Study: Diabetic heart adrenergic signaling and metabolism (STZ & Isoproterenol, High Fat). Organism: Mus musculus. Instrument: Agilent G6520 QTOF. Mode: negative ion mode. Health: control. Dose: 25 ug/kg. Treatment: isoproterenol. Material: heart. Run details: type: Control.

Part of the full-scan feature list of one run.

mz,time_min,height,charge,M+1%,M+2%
345.872,9.76,1.5e3,-,-,-
410.802,9.76,1.1e3,-,-,-
476.908,9.76,1.1e3,-,-,-
385.863,9.76,1.1e3,-,-,-
375.910,9.76,9.5e2,-,-,-
262.910,9.76,9.1e2,-,-,-
433.871,9.76,8.6e2,-,-,-
204.902,9.76,8.6e2,-,-,-
228.919,9.78,4.2e3,-,-,-
287.915,9.78,2.7e3,-,-,-
393.878,9.78,1.9e3,-,-,-
709.914,9.78,1.9e3,-,-,-
204.957,9.78,1.9e3,-,-,-
334.879,9.78,1.7e3,-,-,-
229.957,9.78,1.3e3,-,-,-
458.804,9.78,9.1e2,-,-,-
354.841,9.78,8.8e2,-,-,-
327.907,9.80,1.9e3,-,-,-
400.852,9.80,1.7e3,-,-,-
829.474,9.80,1.4e3,-,-,-
288.874,9.80,1.1e3,-,-,-
395.877,9.80,1.0e3,-,-,-
412.800,9.80,8.8e2,-,-,-
98.944,9.80,8.6e2,-,-,-
233.032,9.80,8.6e2,-,-,-
198.951,9.81,1.5e3,-,-,-
306.838,9.81,1.3e3,-,-,-
182.911,9.81,1.3e3,-,-,-
289.916,9.81,1.3e3,-,-,-
392.838,9.81,1.2e3,-,-,-
872.502,9.81,9.9e2,-,-,-
271.963,9.81,9.4e2,-,-,-
974.569,9.81,9.4e2,-,-,-
451.836,9.81,8.4e2,-,-,-
546.260,9.81,8.1e2,-,-,-
270.928,9.83,1.2e3,-,-,-
231.968,9.83,9.0e2,-,-,-
286.876,9.85,3.0e3,-,-,-
352.845,9.85,2.2e3,-,-,-
248.880,9.85,2.0e3,-,-,-
